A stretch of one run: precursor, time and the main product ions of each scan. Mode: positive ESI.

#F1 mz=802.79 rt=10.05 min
158.96:0.17|226.95:1.00|227.95:0.07|294.94:0.15|301.21:0.08|362.92:0.27|430.91:0.15|498.90:0.14|566.89:0.17|567.91:0.08|634.87:0.11|635.90:0.07|702.87:0.10|770.85:0.09

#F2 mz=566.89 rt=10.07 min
109.95:0.07|158.96:0.37|162.94:0.09|226.95:1.00|254.30:0.08|285.30:0.07|294.94:0.30|362.93:0.55|363.93:0.13|430.91:0.61|431.91:0.09|498.90:0.08|506.57:0.07|564.36:0.07

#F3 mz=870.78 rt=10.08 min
158.96:0.16|226.95:1.00|227.96:0.12|294.93:0.13|362.93:0.13|430.91:0.39|498.90:0.19|533.25:0.17|566.89:0.27|592.26:0.17|593.28:0.52|594.27:0.26|634.88:0.20|702.86:0.19

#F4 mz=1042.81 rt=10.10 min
158.97:0.17|226.95:1.00|294.94:0.28|362.92:0.55|363.93:0.12|430.92:0.84|498.90:0.14|499.91:0.17|566.89:0.13|634.87:0.20|702.86:0.19|770.85:0.39|838.83:0.16|906.83:0.32

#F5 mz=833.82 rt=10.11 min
158.96:0.14|226.95:1.00|277.14:0.09|294.94:0.31|362.93:0.64|430.91:0.31|472.97:0.10|491.19:0.09|566.89:0.12|634.87:0.23|702.87:0.55|770.84:0.09|771.59:0.09|830.68:0.13

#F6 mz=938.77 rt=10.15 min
122.89:0.13|158.96:0.24|226.95:1.00|243.16:0.12|320.87:0.11|362.93:0.10|430.91:0.24|566.89:0.14|634.87:0.18|660.96:0.10|765.54:0.10|770.84:0.21|772.90:0.11|840.82:0.10

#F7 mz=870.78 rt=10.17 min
226.95:1.00|259.92:0.10|430.92:0.33|498.90:0.11|533.25:0.15|534.25:0.14|566.89:0.18|566.95:0.14|592.25:0.18|593.27:0.16|594.27:0.11|595.29:0.16|702.86:0.21|770.85:0.10

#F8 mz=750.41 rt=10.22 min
158.97:0.21|214.90:0.10|226.95:0.32|430.91:0.13|447.90:0.08|693.34:0.10|709.38:1.00|710.38:0.45|711.38:0.62|712.38:0.28|746.85:0.17|747.85:0.18|748.85:0.17|750.51:0.10

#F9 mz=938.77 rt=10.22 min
158.96:0.39|226.95:1.00|227.96:0.12|294.94:0.19|362.92:0.32|430.91:0.40|466.23:0.11|540.89:0.13|566.89:0.19|634.87:0.33|702.87:0.18|823.77:0.12|838.85:0.17|936.41:0.12

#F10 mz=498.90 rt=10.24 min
68.08:0.04|158.96:0.32|226.95:1.00|227.96:0.09|277.94:0.04|294.94:0.06|307.20:0.06|362.93:0.29|381.31:0.05|430.91:0.08|495.57:0.24|497.18:0.04|497.31:0.05|497.36:0.04

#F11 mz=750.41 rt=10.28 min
226.95:0.04|693.35:0.06|694.36:0.02|695.35:0.03|709.38:1.00|710.38:0.48|711.38:0.53|712.38:0.20|713.39:0.05|750.41:0.04

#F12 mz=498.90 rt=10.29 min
82.89:0.04|158.96:0.24|226.95:1.00|227.95:0.05|254.29:0.04|294.94:0.05|361.03:0.04|362.92:0.25|429.12:0.06|434.30:0.05|495.57:0.11|496.57:0.09|497.32:0.04|498.51:0.04

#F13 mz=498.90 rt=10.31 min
156.98:0.04|158.96:0.29|226.95:1.00|232.14:0.04|294.93:0.06|320.86:0.04|321.13:0.04|362.92:0.18|430.91:0.07|457.36:0.04|495.57:0.16|496.33:0.06|496.57:0.13|496.82:0.04

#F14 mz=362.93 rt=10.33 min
158.97:0.68|159.00:0.06|159.97:0.06|205.11:0.06|226.95:1.00|228.95:0.06|263.13:0.06|361.17:0.08|361.20:0.06|363.17:0.06|363.22:0.05

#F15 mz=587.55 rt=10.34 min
200.96:0.09|226.95:0.15|245.95:0.09|385.20:0.13|430.93:0.09|520.77:0.11|555.85:0.09|566.89:0.16|583.84:0.09|584.37:0.08|585.86:0.09|587.37:0.14|587.42:0.19|587.55:1.00

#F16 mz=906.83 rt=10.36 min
158.97:0.15|226.95:1.00|227.96:0.11|294.94:0.09|362.93:0.37|430.91:0.29|498.90:0.23|534.27:0.09|566.89:0.20|634.88:0.26|702.86:0.19|703.88:0.11|770.86:0.26|838.84:0.13

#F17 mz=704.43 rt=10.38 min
147.12:0.16|158.97:0.32|226.95:0.75|227.96:0.15|289.10:0.19|294.94:0.10|345.16:0.51|348.08:0.12|362.93:0.41|401.22:0.14|430.91:0.81|498.90:0.21|566.89:0.15|704.43:1.00

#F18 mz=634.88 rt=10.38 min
158.96:0.42|226.95:1.00|228.95:0.10|294.94:0.14|362.93:0.67|363.93:0.13|364.94:0.08|430.73:0.09|430.91:0.61|431.91:0.12|467.55:0.07|498.91:0.24|566.89:0.10|632.47:0.07

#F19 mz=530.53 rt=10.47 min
175.98:0.05|226.95:0.44|229.13:0.04|270.96:0.04|342.97:0.04|362.93:0.11|421.08:0.04|430.91:0.09|455.76:0.04|498.90:0.04|528.55:0.07|530.46:0.05|530.52:1.00|530.65:0.05

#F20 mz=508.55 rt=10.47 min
242.29:0.03|243.96:0.03|256.26:0.07|256.29:0.03|284.30:0.11|285.30:0.06|369.21:0.03|442.30:0.03|475.34:0.03|505.80:0.03|506.51:0.03|506.57:0.04|508.31:0.03|508.54:1.00

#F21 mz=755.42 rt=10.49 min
226.95:0.02|655.32:0.02|656.32:0.03|694.36:0.02|695.34:0.08|696.35:0.03|709.38:0.04|710.38:0.38|711.38:1.00|712.38:0.57|713.39:0.19|714.38:0.03|752.40:0.03

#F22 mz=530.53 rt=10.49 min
120.99:0.04|121.07:0.04|158.96:0.06|226.95:0.35|227.96:0.04|234.22:0.04|330.00:0.05|362.93:0.09|430.91:0.09|443.61:0.04|507.33:0.04|526.83:0.03|528.55:0.04|530.53:1.00

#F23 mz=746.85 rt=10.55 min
226.95:0.03|362.93:0.02|693.35:0.05|694.35:0.02|709.38:1.00|710.38:0.27|711.38:0.14|744.81:0.02|746.84:0.04

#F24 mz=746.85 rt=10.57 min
226.95:0.02|693.35:0.06|709.38:1.00|710.38:0.38|711.38:0.17|746.84:0.11

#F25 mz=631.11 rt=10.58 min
158.96:0.36|226.95:1.00|275.76:0.07|292.96:0.10|294.94:0.14|352.83:0.07|362.93:0.41|430.91:0.68|498.90:0.07|566.89:0.20|627.54:0.07|628.42:0.08|629.57:0.08|631.11:0.20

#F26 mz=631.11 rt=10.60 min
158.96:0.46|226.95:1.00|289.90:0.09|294.93:0.15|353.10:0.08|362.93:0.47|430.91:0.77|498.90:0.12|530.53:0.15|561.88:0.11|566.88:0.13|627.90:0.08|631.11:0.12|631.43:0.10

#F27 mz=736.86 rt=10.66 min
158.96:0.46|226.95:1.00|227.95:0.14|294.94:0.15|310.91:0.12|362.92:0.42|430.91:0.90|431.91:0.11|498.90:0.31|566.89:0.18|605.90:0.14|693.96:0.11|733.81:0.12|736.49:0.20

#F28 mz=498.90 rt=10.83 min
49.28:0.04|158.96:0.20|183.06:0.04|226.95:1.00|227.95:0.05|362.92:0.14|363.93:0.06|430.92:0.10|431.91:0.04|464.51:0.04|495.57:0.13|496.57:0.10|496.80:0.04|498.90:0.06

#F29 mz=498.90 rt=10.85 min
90.98:0.10|158.96:0.28|196.00:0.05|226.95:1.00|227.96:0.19|228.95:0.08|243.28:0.05|255.29:0.05|294.94:0.12|362.93:0.26|366.91:0.06|430.91:0.08|495.57:0.18|496.57:0.07

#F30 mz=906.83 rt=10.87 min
158.96:0.18|226.95:1.00|362.93:0.59|430.91:0.88|498.90:0.25|566.89:0.25|634.88:0.57|702.87:0.20|703.86:0.14|770.85:0.88|771.86:0.15|838.84:0.29|904.61:0.12|906.82:0.23

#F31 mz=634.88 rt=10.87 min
158.96:0.74|226.95:1.00|227.95:0.22|249.16:0.07|294.94:0.22|296.95:0.07|362.93:0.94|363.92:0.09|364.94:0.13|429.02:0.09|430.91:0.65|431.91:0.13|498.90:0.16|566.89:0.15

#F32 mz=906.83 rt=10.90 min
158.96:0.19|226.95:1.00|227.96:0.14|362.93:0.42|363.94:0.09|430.91:0.12|498.90:0.14|566.88:0.13|634.87:0.26|702.87:0.28|770.85:0.16|787.84:0.09|838.84:0.11|906.83:0.11

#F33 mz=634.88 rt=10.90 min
90.98:0.06|158.96:0.54|226.95:1.00|227.96:0.12|294.94:0.06|362.93:0.63|363.94:0.06|428.99:0.07|430.91:0.59|431.92:0.06|432.91:0.08|498.90:0.13|566.88:0.12|634.88:0.07

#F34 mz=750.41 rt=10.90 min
158.96:0.10|226.95:0.22|474.92:0.09|498.90:0.14|685.44:0.58|686.44:0.13|695.34:0.08|709.38:1.00|710.38:0.56|711.37:0.81|712.38:0.23|746.84:0.15|747.85:0.13|748.59:0.09

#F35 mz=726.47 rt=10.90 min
685.44:1.00|686.44:0.44|687.44:0.12

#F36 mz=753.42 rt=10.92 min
158.96:0.08|226.95:0.10|685.43:1.00|686.44:0.56|687.44:0.25|688.44:0.08|709.38:0.67|710.39:0.38|711.37:0.63|712.38:0.21|713.39:0.10|749.49:0.10|750.43:0.08|753.42:0.17

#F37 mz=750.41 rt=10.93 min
158.96:0.06|226.95:0.11|437.77:0.05|685.44:1.00|686.44:0.66|693.35:0.07|695.35:0.06|709.38:0.50|710.38:0.34|711.38:0.37|712.39:0.18|713.38:0.06|747.84:0.09|750.40:0.07

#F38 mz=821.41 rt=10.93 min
59.55:0.08|158.10:0.09|158.96:0.13|162.11:0.08|163.12:0.23|226.95:0.29|252.91:0.10|362.93:0.10|498.91:0.13|684.32:0.08|685.43:1.00|686.44:0.73|687.45:0.18|814.99:0.08

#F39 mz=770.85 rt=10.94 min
108.08:0.24|109.08:0.09|158.96:0.29|226.95:1.00|362.93:0.35|430.91:0.28|498.90:0.44|566.89:0.39|618.43:0.08|634.87:0.22|685.43:0.12|701.40:0.08|702.87:0.21|770.83:0.10

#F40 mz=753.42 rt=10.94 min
158.97:0.06|226.95:0.07|336.93:0.07|685.43:1.00|686.44:0.77|687.44:0.21|693.37:0.08|709.38:0.37|710.38:0.25|711.38:0.44|712.39:0.14|713.38:0.10|750.48:0.08|753.42:0.17

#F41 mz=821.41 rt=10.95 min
61.88:0.06|156.14:0.09|157.10:0.07|161.11:0.09|226.95:0.16|302.18:0.06|421.88:0.07|430.91:0.09|463.20:0.07|494.91:0.06|638.36:0.09|685.44:1.00|686.44:0.58|687.44:0.20

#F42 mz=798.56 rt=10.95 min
64.50:0.13|66.85:0.13|133.08:0.17|136.11:1.00|137.11:0.20|138.11:0.12|139.12:0.20|158.96:0.13|226.95:0.46|430.92:0.24|431.26:0.11|468.79:0.12|685.44:0.42|686.44:0.39

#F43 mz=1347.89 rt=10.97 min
92.00:0.03|226.95:0.05|362.92:0.03|430.92:0.04|498.90:0.06|566.89:0.04|619.52:0.03|685.43:1.00|685.61:0.03|686.43:0.53|687.44:0.16|688.44:0.03|1297.53:0.03|1347.88:0.15

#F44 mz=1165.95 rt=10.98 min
158.96:0.11|226.95:0.38|294.94:0.19|301.17:0.10|362.92:0.16|430.91:0.12|498.90:0.12|499.94:0.09|685.43:1.00|686.44:0.51|686.53:0.08|687.44:0.11|1018.26:0.08|1165.94:0.09

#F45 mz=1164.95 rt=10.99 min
226.95:0.54|299.17:0.10|362.93:0.24|430.92:0.13|488.79:0.13|498.91:0.21|684.49:0.13|685.43:1.00|686.44:0.35|688.44:0.16|771.87:0.11|848.97:0.10|906.83:0.11|1164.93:0.18

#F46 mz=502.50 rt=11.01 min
158.96:0.04|159.98:0.03|183.62:0.03|226.95:0.13|227.96:0.03|272.23:0.03|362.92:0.03|363.94:0.03|437.24:0.03|476.41:0.03|499.36:0.02|500.52:0.03|502.35:0.04|502.50:1.00

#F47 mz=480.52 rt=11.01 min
109.10:0.04|116.10:0.03|213.11:0.04|216.54:0.05|226.96:0.08|228.23:0.06|256.26:0.20|257.26:0.05|284.29:0.05|289.82:0.03|298.31:0.04|413.02:0.05|480.46:0.04|480.51:1.00

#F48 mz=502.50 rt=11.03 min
83.11:0.02|158.96:0.04|192.13:0.02|226.95:0.11|228.96:0.02|294.93:0.02|295.94:0.03|301.17:0.03|364.92:0.03|467.31:0.02|499.37:0.02|500.52:0.02|502.35:0.03|502.50:1.00

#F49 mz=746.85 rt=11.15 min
158.96:0.09|200.95:0.15|226.95:0.20|299.20:0.09|430.92:0.13|608.89:0.10|677.44:0.09|693.36:0.10|709.38:1.00|709.47:0.12|710.38:0.21|711.38:0.21|746.65:0.08|746.85:0.29

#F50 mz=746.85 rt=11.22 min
135.00:0.08|243.94:0.06|270.97:0.13|305.24:0.07|362.91:0.07|475.89:0.06|540.91:0.07|693.35:0.11|709.38:1.00|709.48:0.07|710.38:0.27|711.38:0.13|744.83:0.10|746.84:0.23

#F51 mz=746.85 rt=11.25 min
158.96:0.08|226.95:0.19|227.96:0.08|294.94:0.08|430.91:0.08|540.91:0.06|709.38:1.00|709.53:0.10|710.39:0.30|711.38:0.19|743.46:0.07|744.82:0.07|746.69:0.06|746.85:0.18

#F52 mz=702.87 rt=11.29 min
158.96:0.68|198.03:0.09|226.95:1.00|227.95:0.14|294.93:0.15|362.93:0.46|363.93:0.07|430.91:0.90|431.92:0.11|432.91:0.08|498.90:0.29|566.89:0.26|634.87:0.10|702.80:0.08

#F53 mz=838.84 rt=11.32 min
158.96:0.09|226.95:1.00|228.96:0.04|294.94:0.04|362.93:0.12|430.91:0.37|498.90:0.07|500.90:0.04|566.89:0.39|583.45:0.06|634.87:0.22|702.86:0.35|770.85:0.17|838.83:0.06

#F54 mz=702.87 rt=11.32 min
158.96:0.42|226.95:1.00|227.96:0.08|228.96:0.07|294.94:0.08|362.93:0.38|430.91:0.72|431.92:0.16|432.91:0.08|453.88:0.06|498.91:0.21|499.91:0.08|566.89:0.28|567.89:0.11

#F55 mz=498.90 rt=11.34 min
158.96:0.27|184.89:0.04|226.95:1.00|227.95:0.11|228.95:0.04|294.93:0.07|362.93:0.27|363.93:0.07|430.91:0.07|495.53:0.14|495.57:0.08|496.31:0.04|496.56:0.10|496.61:0.08

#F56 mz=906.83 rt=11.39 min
158.96:0.15|226.95:1.00|227.95:0.10|294.94:0.16|362.93:0.32|430.91:0.28|498.90:0.13|566.89:0.22|634.87:0.55|635.87:0.09|702.86:0.32|770.85:0.36|904.57:0.15|906.86:0.09

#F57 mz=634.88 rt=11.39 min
90.98:0.06|158.96:0.47|226.95:1.00|227.95:0.10|294.94:0.09|362.93:0.66|363.93:0.08|363.99:0.06|430.91:0.77|431.92:0.08|498.90:0.19|499.90:0.08|566.89:0.12|632.59:0.07

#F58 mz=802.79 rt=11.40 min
136.11:0.07|146.12:0.07|158.96:0.37|226.95:1.00|294.94:0.16|362.93:0.19|430.91:0.32|488.92:0.10|498.89:0.15|499.91:0.08|566.87:0.10|634.88:0.10|667.82:0.08|702.87:0.11

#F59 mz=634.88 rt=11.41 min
122.94:0.07|158.96:0.38|226.95:1.00|283.26:0.07|346.89:0.07|362.92:0.95|363.93:0.09|364.92:0.08|430.91:0.79|431.91:0.12|498.90:0.16|566.89:0.11|632.45:0.07|634.87:0.16

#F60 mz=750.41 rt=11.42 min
226.95:0.31|263.13:0.07|462.84:0.07|653.32:0.09|694.37:0.11|709.38:1.00|710.38:0.71|711.38:0.59|712.38:0.19|746.84:0.24|747.84:0.08|748.77:0.08|748.85:0.08|750.77:0.08

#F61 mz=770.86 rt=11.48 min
158.96:0.28|226.95:1.00|227.95:0.08|294.94:0.08|362.93:0.18|430.91:0.48|498.90:0.26|499.90:0.06|566.89:0.23|567.89:0.09|634.88:0.11|635.88:0.08|702.86:0.13|770.84:0.06

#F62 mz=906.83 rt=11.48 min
158.96:0.12|226.95:1.00|362.93:0.14|430.91:0.16|498.90:0.11|538.25:0.14|539.26:0.12|566.88:0.13|626.27:0.12|634.87:0.17|702.86:0.10|770.86:0.25|903.56:0.18|904.57:0.30

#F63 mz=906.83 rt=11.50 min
158.96:0.13|226.95:1.00|362.92:0.26|430.92:0.16|537.25:0.12|538.26:0.20|539.25:0.12|566.88:0.18|625.26:0.13|634.87:0.29|703.89:0.12|770.85:0.20|903.56:0.40|904.56:0.34

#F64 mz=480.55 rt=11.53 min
226.95:0.09|228.26:0.06|256.26:0.08|284.29:0.06|368.25:0.06|409.23:0.07|441.29:0.12|447.06:0.06|478.53:0.06|478.99:0.06|480.55:1.00

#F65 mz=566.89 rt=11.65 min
90.98:0.06|158.96:0.45|183.89:0.06|226.95:1.00|228.96:0.08|294.94:0.15|362.92:0.64|363.94:0.09|430.91:0.46|431.90:0.09|498.89:0.07|499.90:0.07|500.96:0.06|566.62:0.11

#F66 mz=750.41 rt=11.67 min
226.95:0.02|693.34:0.04|694.35:0.03|696.35:0.02|709.38:1.00|710.38:0.50|711.38:0.51|712.38:0.22|713.38:0.03|746.84:0.04|747.85:0.06|750.41:0.03

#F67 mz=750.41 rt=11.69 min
226.95:0.03|653.31:0.02|693.35:0.05|709.38:1.00|710.38:0.50|711.38:0.48|712.38:0.22|713.39:0.03|750.40:0.03

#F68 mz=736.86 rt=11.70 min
90.98:0.10|158.96:0.14|226.95:1.00|295.94:0.09|362.92:0.41|430.91:0.29|437.20:0.08|498.89:0.14|566.89:0.12|568.90:0.08|634.87:0.13|702.87:0.19|736.48:0.16|736.52:0.09

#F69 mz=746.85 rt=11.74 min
693.35:0.05|694.34:0.02|709.38:1.00|710.38:0.28|711.38:0.12

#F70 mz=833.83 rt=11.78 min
158.96:0.28|189.21:0.11|226.95:1.00|294.94:0.22|362.93:0.59|430.91:0.18|431.91:0.11|566.88:0.32|567.89:0.12|702.86:0.58|770.76:0.11|770.85:0.19|832.27:0.17|833.54:0.13

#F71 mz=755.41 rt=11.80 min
226.95:0.04|655.31:0.03|694.35:0.04|695.34:0.06|696.36:0.05|709.38:0.03|710.38:0.34|711.38:1.00|712.38:0.61|713.39:0.19|752.40:0.03

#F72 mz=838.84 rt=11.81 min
158.96:0.12|159.97:0.07|226.95:1.00|227.96:0.06|362.93:0.23|430.91:0.24|498.90:0.06|566.89:0.34|567.90:0.07|568.89:0.08|634.87:0.31|702.86:0.37|770.84:0.11|838.84:0.08

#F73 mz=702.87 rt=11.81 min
87.01:0.07|147.12:0.11|158.96:0.59|226.95:1.00|227.95:0.10|294.93:0.09|346.16:0.09|362.93:0.30|401.23:0.11|430.91:0.74|431.92:0.08|498.90:0.24|566.89:0.13|634.88:0.20

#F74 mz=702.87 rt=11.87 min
158.97:0.28|226.95:1.00|289.10:0.23|290.10:0.08|294.94:0.08|305.08:0.09|345.16:0.28|346.17:0.14|348.09:0.09|362.93:0.20|430.91:0.73|432.91:0.10|498.90:0.12|566.89:0.14

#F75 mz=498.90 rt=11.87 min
90.98:0.08|158.96:0.17|160.97:0.10|226.95:1.00|227.95:0.09|294.95:0.16|362.93:0.15|363.25:0.09|378.87:0.10|430.90:0.12|443.79:0.10|449.18:0.08|496.84:0.11|499.28:0.07

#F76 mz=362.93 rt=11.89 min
90.97:0.14|110.07:0.08|158.96:0.63|159.96:0.07|160.97:0.09|196.11:0.06|226.95:1.00|228.96:0.09|233.07:0.06|361.01:0.05|363.20:0.09|363.24:0.06

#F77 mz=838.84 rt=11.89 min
158.96:0.06|226.95:1.00|294.94:0.04|296.96:0.04|362.93:0.15|430.91:0.28|498.90:0.08|566.89:0.38|568.89:0.04|585.45:0.05|634.87:0.09|702.86:0.22|703.87:0.07|770.84:0.08

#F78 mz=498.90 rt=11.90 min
90.98:0.06|158.96:0.17|175.25:0.04|226.95:1.00|228.97:0.04|244.96:0.04|282.31:0.04|294.94:0.06|296.95:0.04|362.93:0.16|430.91:0.12|495.57:0.12|496.58:0.05|496.82:0.05

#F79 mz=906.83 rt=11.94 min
158.96:0.17|226.95:1.00|294.94:0.08|362.92:0.16|430.91:0.22|498.90:0.17|566.88:0.19|634.88:0.32|702.86:0.34|703.87:0.05|770.85:0.18|838.83:0.05|903.56:0.06|904.56:0.07

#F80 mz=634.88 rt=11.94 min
91.02:0.10|158.96:0.56|226.95:1.00|227.95:0.13|294.94:0.13|362.92:0.66|363.93:0.25|430.91:0.76|431.92:0.09|498.90:0.24|499.91:0.07|569.91:0.07|632.61:0.06|635.19:0.07

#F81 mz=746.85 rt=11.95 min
693.35:0.06|709.38:1.00|710.38:0.29|711.38:0.18|746.85:0.03

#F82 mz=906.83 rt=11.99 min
54.35:0.06|158.96:0.17|226.95:1.00|227.96:0.09|294.94:0.17|362.92:0.39|430.91:0.28|498.90:0.09|566.88:0.11|634.88:0.38|690.35:0.06|702.86:0.38|770.86:0.26|838.84:0.12

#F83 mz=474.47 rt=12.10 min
116.06:0.08|200.96:0.08|264.02:0.08|270.98:0.07|336.93:0.07|427.32:0.07|471.10:0.07|471.32:0.13|471.46:0.08|472.36:0.09|472.49:0.08|474.10:0.09|474.31:0.19|474.46:1.00

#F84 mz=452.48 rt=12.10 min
158.96:0.06|209.16:0.07|226.95:0.19|284.30:0.07|325.33:0.07|329.25:0.08|334.85:0.08|346.38:0.07|384.31:0.06|395.14:0.08|404.90:0.06|437.85:0.06|452.28:0.07|452.48:1.00

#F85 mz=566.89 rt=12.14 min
145.04:0.05|146.93:0.07|158.96:0.45|159.97:0.05|226.95:1.00|294.94:0.21|297.00:0.05|362.93:0.66|363.93:0.13|430.91:0.38|430.98:0.07|498.91:0.13|506.01:0.06|566.59:0.08

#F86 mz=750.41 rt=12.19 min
158.96:0.11|226.95:0.15|430.91:0.12|491.17:0.09|693.35:0.10|695.35:0.10|709.38:1.00|710.38:0.60|711.38:0.65|712.39:0.24|712.47:0.10|746.86:0.19|747.84:0.15|750.41:0.09

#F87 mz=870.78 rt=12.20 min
133.08:0.09|158.96:0.12|226.95:1.00|228.95:0.09|284.91:0.09|294.93:0.08|362.92:0.25|363.93:0.11|364.93:0.09|421.25:0.10|430.92:0.24|437.19:0.08|769.52:0.09|866.83:0.09

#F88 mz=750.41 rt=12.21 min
133.99:0.04|226.95:0.12|243.94:0.03|631.43:0.04|676.41:0.04|693.34:0.07|709.38:1.00|710.38:0.32|711.38:0.37|711.56:0.04|712.38:0.11|746.85:0.05|747.85:0.06|750.40:0.05

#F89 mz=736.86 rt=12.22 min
158.96:0.21|226.95:1.00|362.93:0.29|363.92:0.10|394.62:0.10|430.91:0.32|430.98:0.12|473.84:0.11|498.90:0.22|560.29:0.09|566.89:0.09|567.90:0.11|680.92:0.09|681.81:0.09

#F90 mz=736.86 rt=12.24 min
158.97:0.16|200.97:0.08|226.95:1.00|227.96:0.09|293.96:0.11|329.26:0.10|362.92:0.30|364.93:0.09|379.91:0.09|430.91:0.28|498.90:0.19|566.89:0.10|634.88:0.15|736.66:0.10

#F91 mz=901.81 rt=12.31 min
158.96:0.25|226.95:1.00|292.99:0.08|294.94:0.14|294.99:0.09|362.93:0.26|430.91:0.16|431.92:0.12|498.91:0.11|565.25:0.16|566.89:0.25|634.88:0.28|702.87:0.38|770.86:0.28

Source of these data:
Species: Cyanobacteria
Instrument: maXis
Preparation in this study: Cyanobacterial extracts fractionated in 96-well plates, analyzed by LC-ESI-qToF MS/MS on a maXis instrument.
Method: LC-ESI-qToF MS/MS, maXis
Data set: Cyanobacteria
